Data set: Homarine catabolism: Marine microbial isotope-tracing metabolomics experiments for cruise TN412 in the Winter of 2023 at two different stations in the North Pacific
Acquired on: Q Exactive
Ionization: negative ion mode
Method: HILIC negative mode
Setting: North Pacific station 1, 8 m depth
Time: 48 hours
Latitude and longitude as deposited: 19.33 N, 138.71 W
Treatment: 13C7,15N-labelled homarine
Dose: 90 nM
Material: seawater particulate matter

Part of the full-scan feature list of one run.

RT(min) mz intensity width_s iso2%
10.32 135.970 3.8e4 20 -
10.34 91.029 2.1e5 4 -
10.34 256.236 4.9e4 47 -
10.34 195.811 3.0e4 10 -
10.34 226.918 2.7e4 16 -
10.34 72.992 2.6e4 6 -
10.35 132.867 9.8e4 48 -
10.35 125.096 3.2e4 7 -
10.37 61.017 1.7e5 12 -
10.37 164.839 7.1e4 18 -
10.37 135.894 6.1e4 29 -
10.37 115.003 3.5e4 11 -
10.37 326.007 3.1e4 5 -
10.37 218.896 2.9e4 10 -
10.37 170.833 2.6e4 11 -
10.37 137.891 2.4e4 6 -
10.37 96.984 2.4e4 7 -
10.38 76.969 2.1e5 18 -
10.38 184.927 6.0e4 15 -
10.38 242.104 5.1e4 12 -
10.38 212.960 4.8e4 11 -
10.38 128.900 4.0e4 7 -
10.38 172.948 3.6e4 10 -
10.38 283.630 3.2e4 7 -
10.38 215.010 2.5e4 11 -
10.40 210.932 1.5e5 14 -
10.40 61.017 1.5e5 6 -
10.40 140.872 9.4e4 24 -
10.40 328.169 5.8e4 11 -
10.40 130.956 4.9e4 15 -
10.40 79.956 4.0e4 20 -
10.40 174.946 2.9e4 11 -
10.41 286.912 7.8e4 11 -
10.41 304.016 4.9e4 18 -
10.41 119.946 4.6e4 14 -
10.43 83.024 2.8e5 5 -
10.43 232.925 4.2e4 16 -
10.43 329.923 3.7e4 8 -
10.43 311.913 2.7e4 4 -
10.44 156.997 1.2e5 10 -
10.44 330.920 1.2e5 11 -
10.44 150.055 5.2e4 5 -
10.44 165.019 4.8e4 30 -
10.44 74.961 4.1e4 39 -
10.44 290.008 2.6e4 6 -
10.44 206.983 2.6e4 6 -
10.44 154.087 2.2e4 5 -
10.46 138.875 2.6e5 22 -
10.46 136.877 2.5e5 21 -
10.46 110.925 1.5e5 39 -
10.46 312.909 8.0e4 14 -
10.46 162.842 6.8e4 17 -
10.46 288.909 3.7e4 12 -
10.46 214.945 3.5e4 9 -
10.46 116.892 3.4e4 12 -
10.46 161.045 3.3e4 31 -
10.48 258.921 5.6e4 7 -
10.48 209.934 4.7e4 17 -
10.48 314.906 4.4e4 12 -
10.48 160.842 3.6e4 10 -
10.48 268.977 3.0e4 12 -
10.49 159.905 1.2e5 18 -
10.49 212.940 1.1e5 13 -
10.49 214.937 9.6e4 9 -
10.49 170.996 6.5e4 19 -
10.49 174.839 6.4e4 17 -
10.49 212.948 6.3e4 10 -
10.49 132.029 5.2e4 11 -
10.49 150.886 5.0e4 18 -
10.49 130.995 4.8e4 11 -
10.49 225.026 3.6e4 15 -
10.49 166.835 2.7e4 12 -
10.49 292.005 2.5e4 10 -
10.51 107.035 3.0e5 4 -
10.51 132.056 2.6e5 4 -
10.51 109.040 2.1e5 7 -
10.51 91.029 1.9e5 10 -
10.51 145.051 1.5e5 9 -
10.51 171.067 1.3e5 9 -
10.51 196.065 1.2e5 47 -
10.51 131.035 1.2e5 20 -
10.51 121.051 1.0e5 11 -
10.51 105.045 1.0e5 8 -
10.51 214.082 9.8e4 8 -
10.51 133.051 9.5e4 9 -
10.51 130.040 9.1e4 12 -
10.51 406.903 8.4e4 16 -
10.51 128.998 8.1e4 14 -
10.51 157.051 8.0e4 9 -
10.51 118.040 7.7e4 9 -
10.51 150.067 6.6e4 10 -
10.51 161.077 6.2e4 6 -
10.51 332.917 5.1e4 13 -
10.51 175.062 5.0e4 13 -
10.51 177.078 5.0e4 6 -
10.51 121.040 4.9e4 8 -
10.51 65.997 4.8e4 33 -
10.51 114.895 4.6e4 7 -
10.51 162.067 4.1e4 9 -
10.51 124.051 4.1e4 30 -
10.51 173.083 4.0e4 20 -
10.51 146.072 4.0e4 19 -
10.51 176.836 3.9e4 14 -
10.51 137.035 3.1e4 17 -
10.51 216.934 2.0e4 11 -
10.52 96.921 1.7e5 22 -
10.52 248.054 1.6e5 64 -
10.52 92.024 1.3e5 17 -
10.52 122.035 7.5e4 10 -
10.52 95.975 6.7e4 19 -
10.52 152.883 6.3e4 15 -
10.52 127.050 6.0e4 13 -
10.52 111.055 4.9e4 12 -
10.52 138.066 3.8e4 7 -
10.52 96.008 3.7e4 5 -
10.52 247.061 3.7e4 23 -
10.52 111.019 2.8e4 39 -
10.52 188.093 2.7e4 13 -
10.54 169.098 1.0e5 24 -
10.54 172.841 4.9e4 21 -
10.54 275.078 3.1e4 11 -
10.55 94.992 3.6e4 37 -
10.55 179.035 2.9e4 8 -
10.55 188.848 2.7e4 11 -
10.57 110.898 5.9e4 25 -
10.57 348.889 4.7e4 16 -
10.57 138.032 2.6e4 6 -
10.58 144.869 2.5e5 25 -
10.58 146.866 2.3e5 22 -
10.58 120.056 1.0e5 10 -
10.58 149.045 8.0e4 11 -
10.58 163.062 6.9e4 11 -
10.58 134.864 6.9e4 21 -
10.58 212.018 2.8e4 22 -
10.58 247.082 2.8e4 9 -
10.58 283.630 2.5e4 21 -
10.58 284.268 2.4e4 12 -
10.60 148.863 8.4e4 25 -
10.60 108.901 8.3e4 30 -
10.60 226.916 2.3e4 19 -
10.61 61.036 3.3e4 29 -
10.63 143.045 4.3e4 9 -
10.64 346.892 9.9e4 31 -
10.64 105.018 5.2e4 11 -
10.64 96.959 4.4e4 25 -
10.66 155.011 7.9e4 8 -
10.66 129.091 5.8e4 20 -
10.66 61.017 5.0e4 14 -
10.66 132.899 2.2e4 22 -
10.69 171.138 3.1e4 25 -
10.71 94.956 3.0e4 43 -
10.72 107.024 4.9e4 27 -
10.72 125.035 3.1e4 22 -
10.74 107.035 2.3e5 7 -
10.74 109.040 1.7e5 4 -
10.74 132.056 1.7e5 5 -
10.74 121.051 8.6e4 8 -
10.74 134.035 7.0e4 28 -
10.74 147.067 6.5e4 10 -
10.74 123.055 6.0e4 6 -
10.74 122.035 5.6e4 8 -
10.74 90.009 5.0e4 26 -
10.74 61.027 3.8e4 22 -
10.74 162.067 3.6e4 8 -
10.74 138.066 3.2e4 14 -
10.74 121.040 2.9e4 12 -
10.74 187.061 2.7e4 9 -
10.74 166.834 1.9e4 8 -
10.75 118.040 7.2e4 9 -
10.75 171.067 5.6e4 7 -
10.75 61.010 2.0e4 9 -
10.77 76.990 2.0e4 7 -
10.77 268.915 2.0e4 33 -
10.79 198.954 4.1e4 31 -
10.79 146.024 3.0e4 17 -
10.80 61.004 3.4e4 5 -
10.80 253.093 2.7e4 10 -
10.80 94.992 2.6e4 16 -
10.80 377.087 2.0e4 8 -
10.82 289.070 1.5e5 13 -
10.82 181.071 6.3e4 15 -
10.82 140.001 2.4e4 12 -
10.83 291.067 5.8e4 10 -
10.86 70.945 2.5e5 17 -
10.86 217.048 1.9e5 16 -
10.86 164.038 4.2e4 8 -
10.86 186.078 3.9e4 16 -
10.86 111.055 2.2e4 18 -
10.86 148.112 2.1e4 9 -
10.88 107.035 1.6e5 10 -
10.88 99.019 2.3e4 14 -
10.88 177.078 2.2e4 8 -
10.88 146.072 2.1e4 15 -
10.91 219.046 8.4e4 14 -
10.91 286.880 7.4e4 47 -
10.91 61.017 4.1e4 14 -
10.93 80.916 2.2e5 8 -
10.96 100.003 2.2e4 37 -
10.99 96.008 1.9e4 25 -
11.01 203.093 2.5e4 6 -
11.01 327.120 2.2e4 12 -
11.02 129.892 1.9e5 24 -
11.02 288.877 5.2e4 41 -
11.02 214.082 4.0e4 17 -
11.02 171.019 2.5e4 25 -
11.04 144.056 3.0e4 19 -
11.07 154.017 1.2e5 11 -
11.08 120.056 8.4e4 5 -
11.08 108.019 3.4e4 9 -
11.08 198.078 3.2e4 28 -
11.08 137.035 2.9e4 4 -
11.08 172.028 2.7e4 19 -
11.08 116.024 2.5e4 16 -
11.08 121.040 2.5e4 8 -
11.08 172.062 2.2e4 8 -
11.10 145.051 1.5e5 5 -
11.10 132.056 1.4e5 5 -
11.10 92.024 1.2e5 5 -
11.10 149.045 7.9e4 8 -
11.10 131.035 7.3e4 5 -
11.10 68.013 7.1e4 5 -
11.10 110.035 6.9e4 5 -
11.10 167.020 6.0e4 10 -
11.10 133.051 6.0e4 18 -
11.10 157.051 5.8e4 8 -
11.10 159.067 5.3e4 4 -
11.10 69.008 3.1e4 15 -
11.10 189.078 2.5e4 9 -
11.10 114.019 2.3e4 23 -
11.10 177.078 2.2e4 5 -
11.12 89.023 2.1e5 43 -
11.12 107.035 1.7e5 4 -
11.12 191.056 1.5e5 9 -
11.12 87.008 1.5e5 34 -
11.12 837.008 2.1e4 24 -
11.15 695.999 2.9e4 16 -
11.15 128.900 2.8e4 10 -
11.15 130.924 2.0e4 36 -
11.15 338.967 2.0e4 8 -
11.16 135.029 2.9e5 9 -
11.16 142.972 2.2e5 9 -
11.16 110.925 1.6e5 16 -
11.18 112.985 1.7e5 14 -
11.18 116.034 2.1e4 27 -
11.19 173.082 5.6e4 12 -
11.19 149.067 5.4e4 8 -
11.19 166.081 2.1e4 10 -
11.19 165.071 2.0e4 6 -
11.21 68.995 4.9e4 26 -
11.23 167.078 2.2e5 10 -
11.23 166.075 5.9e4 8 -
11.23 694.003 2.7e4 15 -
11.23 693.337 2.4e4 10 -
11.23 122.085 2.4e4 8 -
11.23 785.004 2.1e4 12 -
11.23 382.486 2.1e4 11 -
11.23 838.672 2.1e4 25 -
11.23 498.992 2.0e4 10 -
11.23 102.019 1.9e4 25 -
11.24 80.916 2.2e5 12 -
11.24 203.056 7.0e4 8 -
11.24 464.987 2.4e4 14 -
11.26 88.003 1.7e5 12 -
11.26 199.970 3.1e4 11 -
11.26 99.008 2.3e4 40 -
11.26 353.988 2.3e4 15 -
11.26 835.344 2.1e4 12 -
11.27 140.975 3.0e5 17 -
11.27 78.918 1.6e5 5 -
11.27 123.948 6.3e4 19 -
11.27 303.980 4.1e4 14 -
11.27 460.993 3.2e4 14 -
11.27 299.986 2.7e4 11 -
11.27 498.326 2.2e4 14 -
11.27 116.024 2.1e4 7 -
11.27 839.005 2.0e4 17 -
11.27 517.991 2.0e4 17 -
11.29 144.969 9.6e4 18 -
11.29 125.945 6.7e4 17 -
11.29 356.983 4.9e4 10 -
11.29 108.919 4.4e4 13 -
11.29 250.977 4.2e4 12 -
11.29 250.049 4.2e4 43 -
11.29 286.107 4.0e4 12 -
11.29 118.040 4.0e4 8 -
11.29 72.992 3.7e4 34 -
11.29 331.480 3.6e4 9 -
11.29 215.010 3.6e4 35 -
11.29 696.665 2.9e4 12 -
11.29 305.977 2.3e4 11 -
11.29 461.992 2.0e4 11 -
11.30 197.973 1.3e5 15 -
11.30 179.056 8.3e4 9 -
11.30 328.485 5.6e4 7 -
11.30 694.668 3.9e4 14 -
11.30 695.334 3.8e4 9 -
11.30 236.114 3.1e4 13 -
11.30 489.492 2.9e4 6 -
11.30 837.343 2.9e4 8 -
11.30 623.996 2.3e4 8 -
11.30 357.982 2.2e4 16 -
11.30 597.496 2.2e4 7 -
11.30 113.023 2.1e4 30 -
11.30 327.486 2.0e4 15 -
11.30 150.888 2.0e4 9 -
11.32 142.972 2.9e5 11 -
11.32 87.972 2.8e5 6 -
11.32 195.976 2.7e5 16 -
11.32 74.939 2.7e5 18 -
11.32 88.003 2.3e5 4 -
11.32 193.979 2.1e5 17 -
11.32 89.969 1.9e5 19 -
11.32 117.018 1.2e5 27 -
11.32 462.991 6.1e4 7 -
11.32 836.010 5.7e4 6 -
11.32 329.483 5.7e4 10 -
11.32 301.983 5.7e4 15 -
11.32 106.922 5.3e4 12 -
11.32 838.007 4.9e4 16 -
11.32 330.482 4.4e4 11 -
11.32 354.986 4.0e4 16 -
11.32 355.985 3.9e4 11 -
11.32 91.966 3.5e4 20 -
11.32 409.986 3.4e4 11 45
11.32 246.982 3.2e4 19 -
11.32 515.993 3.2e4 7 -
11.32 127.942 2.9e4 23 -
11.32 840.003 2.6e4 16 -
11.32 407.990 2.5e4 11 -
11.32 569.995 2.5e4 8 -
11.32 358.981 2.2e4 8 -
11.32 103.003 2.2e4 11 -
11.32 463.988 2.1e4 10 -
11.32 408.989 2.0e4 10 -
11.32 196.801 2.0e4 11 -
11.32 383.485 2.0e4 6 -
11.32 622.999 1.9e4 8 -
11.34 490.490 2.2e4 12 -
11.34 119.034 2.0e4 17 -
11.35 198.023 2.3e4 36 -
11.37 62.984 3.3e4 29 -
11.37 208.902 2.8e4 18 -
11.40 172.007 4.2e4 23 -
11.41 201.077 2.3e4 15 -
11.41 89.013 2.2e4 17 -
11.43 118.050 1.9e5 5 -
11.43 148.863 1.3e5 4 -
11.43 163.043 7.0e4 6 -
11.43 202.073 2.2e4 7 -
11.45 159.905 1.4e5 4 -
11.45 96.921 1.4e5 6 -
11.45 136.051 8.6e4 12 -
11.45 114.919 8.3e4 4 -
11.45 162.842 8.1e4 4 -
11.45 112.998 6.2e4 28 -
11.45 243.099 5.1e4 13 -
11.45 312.909 4.8e4 3 -
11.45 165.040 2.8e4 27 -
11.45 173.082 2.6e4 4 -
11.45 166.835 2.3e4 5 -
11.46 215.033 2.4e5 7 -
11.46 132.056 1.6e5 12 -
11.46 182.930 1.5e5 4 -
11.46 168.916 8.1e4 4 -
11.46 217.030 7.6e4 6 -
11.46 126.903 7.2e4 11 -
11.46 170.913 6.5e4 6 -
11.46 164.839 6.5e4 5 -
11.46 195.811 3.2e4 7 -
11.46 142.916 3.0e4 8 -
11.46 186.078 2.8e4 18 -
11.48 80.916 2.5e5 15 -
11.48 78.918 2.3e5 16 -
11.48 92.959 1.6e5 7 -
11.48 150.950 8.0e4 7 -
11.48 184.927 7.5e4 4 -
11.48 119.946 5.9e4 4 -
11.48 152.947 5.9e4 5 -
11.48 150.067 4.8e4 11 -
11.48 74.961 4.5e4 7 -
11.48 108.936 4.4e4 8 -
11.48 93.008 3.6e4 11 -
11.48 124.051 3.5e4 13 -
11.48 108.019 3.4e4 8 -
11.48 228.070 2.7e4 9 -
11.48 121.040 2.6e4 8 -
11.48 107.049 2.4e4 7 -
11.48 187.061 2.4e4 11 -
11.48 96.056 1.9e4 9 -
11.49 85.028 1.4e5 10 -
11.49 190.943 4.1e4 5 -
11.49 137.940 3.0e4 11 -
11.49 132.952 2.8e4 6 -
11.51 61.001 2.6e5 7 -
11.51 115.039 1.2e5 14 -
11.51 147.067 3.1e4 13 -
11.51 94.029 2.7e4 10 -
11.51 200.921 2.1e4 6 -
11.52 101.060 1.1e5 12 -
11.52 214.080 1.1e5 13 -
